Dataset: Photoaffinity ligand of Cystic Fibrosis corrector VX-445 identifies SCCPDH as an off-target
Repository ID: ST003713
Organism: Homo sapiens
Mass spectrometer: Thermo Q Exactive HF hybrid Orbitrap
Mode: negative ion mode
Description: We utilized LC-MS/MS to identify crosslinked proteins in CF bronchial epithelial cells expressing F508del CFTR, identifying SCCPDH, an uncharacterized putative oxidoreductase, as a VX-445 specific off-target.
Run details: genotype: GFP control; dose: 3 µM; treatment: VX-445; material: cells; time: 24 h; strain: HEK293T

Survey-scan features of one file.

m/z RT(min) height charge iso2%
174.951 11.19 2.6e4 - -
378.868 11.19 2.5e4 - -
178.948 11.20 6.9e4 - -
509.975 11.20 2.8e4 - -
372.902 11.20 3.4e4 1 -
107.025 11.21 5.1e4 - -
178.948 11.22 6.8e4 - -
116.928 11.23 5.0e4 - -
134.046 11.23 6.4e4 - -
158.978 11.23 6.1e4 - -
132.867 11.25 5.2e4 - -
96.960 11.25 3.5e4 - -
158.978 11.26 6.4e4 - -
158.978 11.27 6.1e4 - -
116.928 11.28 5.7e4 - -
118.966 11.29 3.4e4 - -
338.989 11.30 1.2e5 - -
132.867 11.30 5.8e4 - -
112.985 11.31 1.7e5 - -
132.867 11.33 5.5e4 - -
134.047 11.38 7.1e4 - -
116.928 11.38 5.6e4 - -
89.024 11.38 2.3e5 - -
604.071 11.38 2.3e5 1 6
78.959 11.38 1.9e5 - -
742.071 11.38 3.5e4 - -
191.019 11.39 1.2e5 - -
90.010 11.39 5.5e4 - -
158.978 11.40 5.7e4 - -
134.046 11.43 6.7e4 - -
178.948 11.43 3.2e4 - -
132.867 11.44 5.3e4 - -
89.024 11.45 2.2e5 - -
134.046 11.45 6.7e4 - -
158.978 11.48 5.3e4 - -
132.867 11.49 5.8e4 - -
134.046 11.50 5.8e4 - -
146.961 11.51 1.1e5 - -
91.030 11.52 2.6e4 - -
132.867 11.52 5.9e4 - -
90.010 11.55 5.7e4 1 -
368.999 11.55 2.8e4 - -
132.867 11.57 6.7e4 - -
134.047 11.58 7.4e4 - -
158.978 11.58 5.1e4 - -
112.985 11.58 1.9e5 - -
146.961 11.59 1.0e5 - -
89.024 11.60 2.3e5 - -
158.978 11.60 4.8e4 - -
442.017 11.60 4.0e4 - -
146.961 11.63 9.3e4 - -
89.024 11.64 2.3e5 - -
132.867 11.64 6.6e4 - -
158.978 11.64 4.9e4 - -
91.030 11.65 2.9e4 - -
146.961 11.66 8.6e4 - -
134.047 11.67 7.2e4 - -
372.462 11.67 2.3e4 - -
191.019 11.67 1.1e5 - -
134.046 11.70 6.9e4 - -
116.928 11.71 5.3e4 - -
134.046 11.72 7.2e4 - -
106.041 11.72 5.6e4 - -
112.985 11.72 1.9e5 - -
132.867 11.73 7.0e4 - -
191.019 11.74 1.2e5 - -
248.909 11.74 3.1e4 - -
112.985 11.76 1.8e5 - -
146.960 11.76 7.9e4 - -
164.956 11.76 2.8e4 - -
96.960 11.77 2.9e4 - -
132.867 11.77 6.7e4 - -
107.025 11.77 4.9e4 - -
116.928 11.79 5.1e4 - -
112.985 11.81 1.9e5 - -
132.867 11.81 7.8e4 - -
91.030 11.81 2.9e4 - -
112.985 11.84 1.8e5 - -
78.959 11.86 1.8e5 - -
190.928 11.86 4.2e4 - -
338.989 11.86 1.3e5 - -
146.961 11.88 6.9e4 - -
116.928 11.89 5.8e4 - -
104.025 11.89 4.0e4 - -
191.019 11.90 1.4e5 - -
132.867 11.90 7.2e4 - -
132.867 11.95 7.3e4 - -
158.978 11.95 4.4e4 - -
146.961 11.97 6.4e4 - -
116.928 11.98 5.1e4 - -
191.019 12.00 1.5e5 - -
106.041 12.00 5.5e4 - -
226.927 12.00 3.6e4 - -
191.019 12.04 1.5e5 - -
134.047 12.04 8.5e4 - -
132.867 12.04 8.3e4 - -
78.959 12.04 1.7e5 - -
112.985 12.05 2.0e5 - -
106.041 12.05 5.0e4 - -
547.958 12.07 1.0e5 - -
146.961 12.07 6.2e4 - -
116.928 12.07 5.2e4 - -
96.960 12.09 3.1e4 - -
89.024 12.09 2.3e5 - -
158.978 12.10 4.2e4 - -
78.959 12.13 1.7e5 - -
191.019 12.13 1.5e5 - -
146.961 12.15 5.5e4 - -
524.930 12.17 2.8e4 - -
146.960 12.17 5.3e4 - -
132.867 12.18 8.7e4 - -
134.046 12.19 8.0e4 - -
106.041 12.19 7.9e4 - -
90.010 12.19 5.6e4 - -
95.025 12.19 3.4e4 - -
83.025 12.19 3.0e4 - -
191.019 12.22 1.5e5 - -
116.928 12.22 4.8e4 - -
132.867 12.23 9.1e4 - -
191.019 12.23 1.7e5 - -
104.025 12.23 4.3e4 - -
89.024 12.25 2.3e5 - -
134.046 12.25 7.9e4 - -
190.928 12.25 5.1e4 - -
106.041 12.26 5.4e4 1 -
107.025 12.27 4.9e4 - -
109.040 12.29 3.9e4 - -
132.867 12.29 8.5e4 - -
190.928 12.30 5.1e4 - -
91.030 12.30 2.9e4 - -
191.019 12.31 1.7e5 - -
78.959 12.32 1.6e5 - -
112.985 12.33 2.0e5 - -
194.946 12.36 3.4e4 - -
190.928 12.36 5.4e4 - -
78.959 12.37 1.7e5 - -
106.041 12.38 5.3e4 - -
146.938 12.38 3.6e4 - -
107.025 12.38 4.7e4 1 -
132.867 12.39 9.0e4 - -
90.010 12.39 5.4e4 - -
134.046 12.40 7.5e4 - -
112.985 12.40 2.1e5 - -
132.867 12.42 9.5e4 - -
191.019 12.43 1.8e5 - -
134.047 12.43 7.4e4 - -
191.019 12.45 1.8e5 - -
91.030 12.45 2.7e4 - -
78.959 12.47 1.6e5 - -
134.046 12.47 8.1e4 - -
107.025 12.48 4.9e4 - -
191.019 12.50 1.8e5 - -
112.985 12.51 2.0e5 - -
132.867 12.51 8.7e4 - -
132.867 12.52 9.5e4 - -
106.040 12.53 3.8e4 - -
121.040 12.53 3.1e4 - -
191.019 12.55 1.8e5 - -
90.010 12.55 5.4e4 1 -
107.025 12.57 4.6e4 - -
146.938 12.57 4.3e4 - -
89.024 12.58 2.3e5 - -
112.985 12.58 2.0e5 - -
109.040 12.58 3.8e4 - -
78.959 12.60 1.6e5 - -
132.867 12.61 9.6e4 - -
134.047 12.62 7.9e4 - -
146.960 12.62 4.3e4 - -
191.019 12.66 1.8e5 - -
134.046 12.67 7.4e4 - -
112.985 12.69 2.0e5 - -
134.046 12.70 7.3e4 - -
191.019 12.71 1.9e5 - -
78.959 12.74 1.5e5 - -
107.025 12.74 4.8e4 - -
112.985 12.75 2.0e5 - -
191.019 12.76 1.9e5 - -
91.030 12.76 2.9e4 - -
134.046 12.76 7.9e4 - -
104.025 12.76 4.3e4 1 -
109.040 12.76 4.0e4 - -
89.024 12.77 2.2e5 - -
107.025 12.77 5.1e4 - -
91.030 12.79 2.8e4 - -
112.985 12.80 2.0e5 - -
132.867 12.81 1.0e5 - -
91.030 12.83 2.6e4 - -
191.019 12.84 1.9e5 - -
78.959 12.84 1.5e5 - -
134.046 12.84 7.9e4 - -
190.928 12.84 6.5e4 - -
132.867 12.85 9.6e4 - -
107.025 12.85 5.0e4 - -
132.867 12.88 1.0e5 - -
109.040 12.88 4.4e4 - -
91.030 12.88 3.0e4 - -
107.025 12.89 4.9e4 - -
112.985 12.91 2.0e5 - -
106.041 12.91 8.8e4 - -
191.019 12.92 1.8e5 - -
